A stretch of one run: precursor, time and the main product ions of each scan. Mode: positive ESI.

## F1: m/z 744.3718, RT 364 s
strong (>30%): 415.2118
medium (5-30%): 119.0857 432.2405 135.0790 281.1372
weak (<5%): 416.2221 295.1163 330.2834 416.2108

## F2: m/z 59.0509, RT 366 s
strong (>30%): 43.0199
medium (5-30%): 59.0516 42.0123
weak (<5%): 41.0399 53.0042 41.0489

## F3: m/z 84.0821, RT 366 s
strong (>30%): 42.0379
medium (5-30%): 41.0429 43.0585
weak (<5%): 68.0498 57.9383

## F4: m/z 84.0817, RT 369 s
strong (>30%): 42.0362 41.0402
medium (5-30%): 43.0557
weak (<5%): 57.9350 53.0052 68.0510

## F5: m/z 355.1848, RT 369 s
strong (>30%): 105.0748 275.2085 147.0804 138.9889 247.2032 46.0675 213.0986
medium (5-30%): 91.0520 275.1921 46.0739 133.0654 131.0462 67.0556

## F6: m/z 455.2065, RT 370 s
strong (>30%): 205.1214 381.1288 203.1068 217.0812 205.0866 163.0309 437.2079 231.0634 193.0551 177.0880 437.1878
medium (5-30%): 351.1227 341.1009 131.0866 177.0572 151.0744 121.0647 387.1238

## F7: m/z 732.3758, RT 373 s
strong (>30%): 715.4634
medium (5-30%): 133.0647 147.0833 732.3821 385.2618 145.0666 251.1064 715.4030 163.0723 107.0510 697.3301
weak (<5%): 85.0663

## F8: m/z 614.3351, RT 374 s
strong (>30%): 573.3080 527.3056
medium (5-30%): 597.3793 527.2846 357.0679 614.3300 591.3229 573.2805 545.3163 258.1657 579.2352 509.2889 491.2852
weak (<5%): 336.2553 149.1309 153.0397 267.1732

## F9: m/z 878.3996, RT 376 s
strong (>30%): 878.3911 155.0710
medium (5-30%): 241.1081 327.1437 413.1724 585.2498 499.2278 861.3696 69.0363 259.1193 345.1573 671.2860
weak (<5%): 431.1810 173.0851 499.2021 334.2424

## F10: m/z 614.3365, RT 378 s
strong (>30%): 573.3063 527.3000
medium (5-30%): 509.3048
weak (<5%): 545.3110 527.3264 336.2491 319.2486 597.3701 511.3395 316.2211

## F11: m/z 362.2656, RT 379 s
strong (>30%): 95.0851 155.0641 210.0896 345.1614 67.0562 105.0727
medium (5-30%): 173.0754 173.0869 83.0503 69.0468

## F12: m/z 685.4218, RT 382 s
strong (>30%): 667.4282 520.3365 373.1983 294.1829
medium (5-30%): 407.2686 195.1125 676.3284 167.1204 342.0325 308.1902 267.9924 583.2519 209.1100 209.1284 181.1362
weak (<5%): 390.2060 147.0640

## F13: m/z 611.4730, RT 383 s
strong (>30%): 316.2253 278.2486
medium (5-30%): 121.0999 261.2238 243.2086 280.2614 356.0652 356.0892 281.2454
weak (<5%): 211.1185 137.1317

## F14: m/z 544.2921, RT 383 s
strong (>30%): 323.1249
medium (5-30%): 425.2007 276.0760 291.1046 421.0929 284.1948
weak (<5%): 425.1715 332.1921 308.0918 277.1070 263.1006 165.0849 80.0496 263.1138

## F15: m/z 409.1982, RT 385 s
strong (>30%): 107.0471 134.0667 182.0916
medium (5-30%): 80.0490

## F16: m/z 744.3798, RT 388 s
strong (>30%): 727.2546 415.2267 415.1896
medium (5-30%): 686.3380 119.0866 107.0479 85.0665

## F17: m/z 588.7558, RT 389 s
strong (>30%): 83.0498 327.1465 227.0918 471.1929 245.1030
medium (5-30%): 209.0845 101.0598 55.0562 489.1973 453.1612 109.0291 127.0382 97.0291 309.1425 489.2214 328.1450
weak (<5%): 246.1072 409.1920

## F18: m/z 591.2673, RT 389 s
strong (>30%): 83.0506 409.1309 556.3461 227.0939 245.1010
medium (5-30%): 574.2778 381.1432 315.1404 327.1366 209.0781 101.0612 55.0559 313.0743 409.1500 574.3641 491.1789 489.1916 472.1850

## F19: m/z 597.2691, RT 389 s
strong (>30%): 83.0503 227.0909 327.1432 245.1013 489.1935
medium (5-30%): 209.0803 101.0601 471.1869 309.1337 453.1754 55.0576 507.2060 127.0390 97.0281 246.1071 109.0281 571.2369 228.0941

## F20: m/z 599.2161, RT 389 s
strong (>30%): 599.2167 83.0502
medium (5-30%): 399.1141 499.1628 425.1131 227.0919 336.0942 235.0290 327.1461 97.0288 499.6660 249.0418 307.0798 411.1229 281.0624 265.0345 549.1862 436.1469

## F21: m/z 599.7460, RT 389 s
strong (>30%): 83.0502 227.0921 327.1443 499.6703
medium (5-30%): 101.0602 411.1258 425.1140 426.1152 399.1145 97.0279 235.0289 281.0672 499.1624 55.0568 309.1391 349.1233 139.0078 253.0767

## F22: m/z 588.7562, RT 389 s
strong (>30%): 83.0505 227.0930 245.1024 327.1440
medium (5-30%): 489.1978 209.0802 127.0396 101.0599 55.0574 327.1577 97.0310 507.2118 309.1327 453.1796 471.1837 69.0375 328.1478
weak (<5%): 81.0317

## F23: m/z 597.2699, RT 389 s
strong (>30%): 83.0501 227.0918 327.1444 245.1027 489.1968
medium (5-30%): 101.0603 309.1345 209.0807 471.1868 453.1747 127.0390 507.2032 55.0564 97.0291 328.1446 490.2002 571.2375 228.0960

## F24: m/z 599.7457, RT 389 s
strong (>30%): 83.0501 227.0909 327.1446 499.6612
medium (5-30%): 425.1129 101.0597 97.0288 399.1026 336.0949 349.1263 411.1314 235.0295 55.0575 328.1390 277.0385 326.0661 426.1296 249.0342

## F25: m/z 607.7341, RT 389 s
strong (>30%): 83.0498 227.0918 327.1396 283.0092 383.0562 443.0872
medium (5-30%): 277.2115 415.1007 253.0737 55.0567 101.0587 97.0279 139.0057 209.0754 443.1032 278.2359 228.0938 197.0060

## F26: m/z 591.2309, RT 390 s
strong (>30%): 409.1295 83.0503
medium (5-30%): 278.2461 327.1394 349.1235 227.0944 410.1322 97.0288 313.0766 101.0628 291.1089 209.0683 491.1762 313.0843 127.0421 309.0864 267.0742 512.1927

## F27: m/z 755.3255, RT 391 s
strong (>30%): 599.2169 599.7206
medium (5-30%): 699.2548 737.2746 399.1141 443.1239 425.1216 399.1502 719.3735 379.0829 83.0486 295.2243 367.1199 354.0931 469.1409 111.0492 443.2027 737.4146

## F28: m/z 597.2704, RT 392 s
strong (>30%): 83.0498 227.0912 327.1439 245.1019 489.1977
medium (5-30%): 209.0812 101.0601 309.1318 453.1798 55.0561 127.0394 471.1813 507.2071 328.1447 228.0948 571.2307 109.0281 97.0287

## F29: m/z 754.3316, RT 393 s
strong (>30%): 302.3057 754.3317 737.2569 323.1264 599.2062 719.2794 353.1341 338.2605 293.2106 279.2356 471.1681 439.2476 185.0580 327.0993 736.2946 719.3571 251.0990 217.0954

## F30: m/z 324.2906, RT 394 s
strong (>30%): 324.2869 145.0989
medium (5-30%): 307.2619 109.1043 67.0561 81.0740 69.0684 79.0547 261.2562 55.0577 87.0416 57.0718
weak (<5%): 95.0802

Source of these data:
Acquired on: TripleTOF 5600
Run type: pooled QC
Method: positive mode, TripleTOF 5600
Dataset: Nitrogen deposition soil samples
Repository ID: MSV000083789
